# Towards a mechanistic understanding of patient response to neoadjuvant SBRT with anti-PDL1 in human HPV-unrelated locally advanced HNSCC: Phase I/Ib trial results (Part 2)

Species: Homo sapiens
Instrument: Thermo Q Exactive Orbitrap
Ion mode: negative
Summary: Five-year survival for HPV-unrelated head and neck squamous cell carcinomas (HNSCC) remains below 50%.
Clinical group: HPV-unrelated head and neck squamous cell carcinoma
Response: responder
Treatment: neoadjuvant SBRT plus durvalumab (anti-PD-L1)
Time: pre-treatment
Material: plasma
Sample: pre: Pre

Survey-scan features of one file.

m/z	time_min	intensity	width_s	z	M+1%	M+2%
136.050	1.73	1.8e5	13	-	-	-
110.035	1.73	1.8e5	12	-	-	-
174.055	1.73	1.7e5	2	-	-	-
160.934	1.73	1.5e5	1	-	-	-
137.023	1.73	1.5e5	1	-	-	-
123.055	1.73	1.3e5	13	-	-	-
148.050	1.73	1.3e5	5	-	-	-
134.035	1.73	1.3e5	10	-	-	-
253.106	1.73	1.2e5	1	-	-	-
122.035	1.73	1.2e5	55	-	-	-
145.086	1.73	1.2e5	3	-	-	-
72.008	1.73	1.1e5	57	-	-	-
200.128	1.73	1.1e5	3	-	-	-
245.103	1.73	1.0e5	2	-	-	-
275.150	1.73	1.0e5	2	-	-	-
310.658	1.73	1.0e5	1	-	-	-
105.044	1.73	9.0e4	9	-	-	-
204.066	1.73	9.0e4	1	-	-	-
232.059	1.73	8.7e4	1	-	-	-
211.097	1.73	8.4e4	3	-	-	-
245.139	1.73	8.1e4	2	-	-	-
163.061	1.73	7.9e4	3	-	-	-
275.114	1.73	7.9e4	2	-	-	-
150.066	1.73	7.7e4	9	-	-	-
247.118	1.73	6.9e4	1	-	-	-
100.039	1.73	6.8e4	32	-	-	-
273.134	1.73	6.3e4	2	-	-	-
139.050	1.73	5.7e4	5	-	-	-
241.107	1.73	5.3e4	2	-	-	-
240.981	1.73	4.9e4	1	-	-	-
270.812	1.73	4.7e4	14	-	-	-
259.119	1.73	4.7e4	3	-	-	-
65.997	1.73	4.4e4	54	-	-	-
164.045	1.73	4.4e4	12	-	-	-
271.119	1.73	4.3e4	2	-	-	-
112.039	1.73	4.2e4	7	-	-	-
73.039	1.73	4.1e4	40	-	-	-
201.077	1.73	4.0e4	1	-	-	-
138.030	1.73	3.7e4	43	-	-	-
135.055	1.73	3.6e4	9	-	-	-
152.045	1.73	3.4e4	51	-	-	-
133.039	1.73	3.4e4	11	-	-	-
94.028	1.73	3.3e4	6	-	-	-
283.264	1.73	3.2e4	3	-	-	-
99.044	1.73	3.0e4	11	-	-	-
141.054	1.73	2.9e4	3	-	-	-
239.092	1.73	2.9e4	2	-	-	-
112.014	1.73	2.2e4	17	-	-	-
84.021	1.73	2.2e4	2	-	-	-
125.023	1.73	1.7e4	1	-	-	-
190.948	1.74	1.7e5	1	-	-	-
153.018	1.74	1.6e5	1	-	-	-
189.112	1.74	1.4e5	2	-	-	-
143.070	1.74	1.3e5	4	1	17	-
199.097	1.74	1.2e5	3	-	-	-
345.155	1.74	1.1e5	2	-	-	-
225.113	1.74	1.1e5	2	-	-	-
303.145	1.74	1.0e5	2	-	-	-
258.171	1.74	8.5e4	2	-	-	-
197.081	1.74	8.0e4	3	-	-	-
287.150	1.74	7.6e4	5	-	-	-
155.070	1.74	6.6e4	2	-	-	-
299.150	1.74	6.2e4	2	-	-	-
138.066	1.74	5.8e4	13	-	-	-
285.135	1.74	5.2e4	2	-	-	-
118.926	1.74	5.0e4	16	-	-	-
98.034	1.74	4.6e4	44	-	-	-
135.044	1.74	4.0e4	3	-	-	-
113.023	1.74	3.8e4	4	-	-	-
223.097	1.74	3.6e4	2	-	-	-
217.144	1.74	3.5e4	3	-	-	-
297.134	1.74	3.2e4	2	-	-	-
237.076	1.74	3.0e4	2	-	-	-
160.050	1.74	2.9e4	9	-	-	-
301.166	1.74	2.9e4	1	-	-	-
113.059	1.74	2.8e4	4	-	-	-
209.081	1.74	2.2e4	2	-	-	-
79.029	1.74	1.9e4	43	-	-	-
96.044	1.74	1.3e4	12	-	-	-
528.263	1.74	2.1e5	2	-	-	-
288.620	1.74	2.0e5	1	-	-	-
539.249	1.74	1.5e5	1	-	-	-
583.256	1.74	1.5e5	1	-	-	-
385.169	1.74	1.1e5	1	-	-	-
624.339	1.74	8.5e4	1	-	-	-
356.175	1.74	6.7e4	2	-	-	-
153.091	1.74	6.5e4	2	-	-	-
415.124	1.74	6.4e4	1	-	-	-
248.972	1.74	5.3e4	2	-	-	-
225.076	1.74	5.1e4	2	-	-	-
361.223	1.74	4.4e4	3	-	-	-
336.657	1.74	4.1e4	1	-	-	-
317.160	1.74	3.8e4	2	-	-	-
310.105	1.74	3.5e4	2	-	-	-
181.086	1.74	3.4e4	8	-	-	-
127.075	1.74	3.3e4	4	-	-	-
364.172	1.74	3.1e4	2	-	-	-
151.039	1.74	2.6e4	3	-	-	-
111.055	1.74	2.4e4	11	-	-	-
267.123	1.74	2.1e4	2	-	-	-
123.044	1.74	2.0e4	2	-	-	-
188.006	1.75	2.0e5	1	-	-	-
185.074	1.75	1.8e5	2	-	-	-
79.955	1.75	1.1e5	1	-	-	-
125.096	1.75	3.2e4	2	-	-	-
371.157	1.75	3.0e4	1	-	-	-
329.160	1.75	2.9e4	2	-	-	-
158.955	1.75	1.7e4	4	-	-	-
280.622	1.76	1.8e5	1	-	-	-
151.050	1.76	4.8e4	3	-	-	-
141.066	1.76	2.5e4	4	-	-	-
162.019	1.76	2.2e4	2	-	-	-
156.066	1.76	2.1e4	13	-	-	-
89.013	1.76	1.4e4	45	-	-	-
117.927	1.76	2.1e5	20	-	-	-
157.122	1.76	2.1e5	17	1	9	-
512.268	1.76	1.7e5	1	1	34	-
192.082	1.76	1.5e5	2	-	-	-
143.107	1.76	1.5e5	11	-	-	-
82.040	1.76	1.1e5	14	-	-	-
118.040	1.76	1.0e5	9	-	-	-
271.155	1.76	8.8e4	5	-	-	-
148.039	1.76	8.4e4	2	-	-	-
114.933	1.76	7.4e4	16	-	-	-
283.155	1.76	6.5e4	3	-	-	-
157.068	1.76	5.3e4	3	-	-	-
165.055	1.76	5.3e4	2	-	-	-
245.049	1.76	4.7e4	1	-	-	-
92.973	1.76	4.5e4	3	-	-	-
162.066	1.76	4.5e4	9	-	-	-
283.119	1.76	4.4e4	3	-	-	-
149.060	1.76	4.2e4	2	-	-	-
227.092	1.76	4.1e4	3	-	-	-
294.812	1.76	3.8e4	13	-	-	-
155.107	1.76	3.5e4	4	-	-	-
343.994	1.76	3.0e4	17	-	-	-
177.077	1.76	2.9e4	2	-	-	-
142.050	1.76	2.7e4	10	-	-	-
227.201	1.76	2.1e4	5	-	-	-
126.055	1.76	1.9e4	4	-	-	-
567.317	1.77	1.3e5	2	-	-	-
101.059	1.77	1.3e5	12	-	-	-
328.162	1.77	1.2e5	2	-	-	-
613.359	1.77	9.6e4	1	-	-	-
189.974	1.77	6.6e4	2	-	-	-
565.283	1.77	4.9e4	2	-	-	-
203.990	1.77	4.8e4	5	-	-	-
71.012	1.77	4.7e4	3	-	-	-
199.090	1.77	4.6e4	1	-	-	-
122.023	1.77	3.6e4	7	-	-	-
99.007	1.77	2.1e4	21	-	-	-
93.000	1.77	3.8e4	5	-	-	-
221.957	1.77	3.3e4	22	-	-	-
110.043	1.77	2.5e4	21	-	-	-
553.224	1.77	2.1e4	3	-	-	-
413.200	1.78	1.1e5	2	-	-	-
537.178	1.78	7.9e4	1	-	-	-
96.055	1.78	5.2e4	4	-	-	-
325.165	1.78	4.8e4	2	-	-	-
241.057	1.78	3.6e4	3	-	-	-
315.181	1.78	3.5e4	5	-	-	-
160.938	1.78	3.4e4	48	-	-	-
539.175	1.78	3.4e4	1	-	-	-
108.055	1.78	2.7e4	15	-	-	-
448.307	1.78	1.8e5	1	-	-	-
100.932	1.78	1.6e5	5	-	-	-
539.249	1.78	1.4e5	1	1	32	-
160.934	1.78	1.4e5	5	-	-	-
313.127	1.78	1.3e5	2	-	-	-
231.416	1.78	1.1e5	2	-	-	-
627.375	1.78	1.1e5	2	-	-	-
549.186	1.78	1.0e5	2	-	-	-
389.113	1.78	9.7e4	2	-	-	-
315.076	1.78	9.5e4	3	-	-	-
144.922	1.78	9.5e4	6	-	-	-
351.052	1.78	9.1e4	2	-	-	-
443.156	1.78	8.7e4	1	-	-	-
334.046	1.78	8.0e4	2	-	-	-
321.147	1.78	7.3e4	2	-	-	-
172.105	1.78	7.2e4	4	-	-	-
295.957	1.78	5.7e4	2	-	-	-
195.065	1.78	5.6e4	5	-	-	-
196.842	1.78	5.5e4	2	-	-	-
497.275	1.78	5.3e4	2	-	-	-
417.213	1.78	4.7e4	1	-	-	-
192.964	1.78	4.4e4	4	-	-	-
302.073	1.78	4.3e4	4	-	-	-
160.953	1.78	3.3e4	4	-	-	-
297.065	1.78	3.3e4	7	-	-	-
146.035	1.78	3.2e4	2	-	-	-
159.938	1.78	3.1e4	6	-	-	-
139.075	1.78	3.0e4	5	-	-	-
192.926	1.78	3.0e4	10	-	-	-
523.218	1.78	2.8e4	2	-	-	-
183.066	1.78	1.7e4	6	-	-	-
255.233	1.79	1.1e5	16	-	-	-
183.102	1.79	9.9e4	3	-	-	-
300.044	1.79	8.7e4	4	-	-	-
429.069	1.79	8.7e4	3	-	-	-
180.102	1.79	8.6e4	1	-	-	-
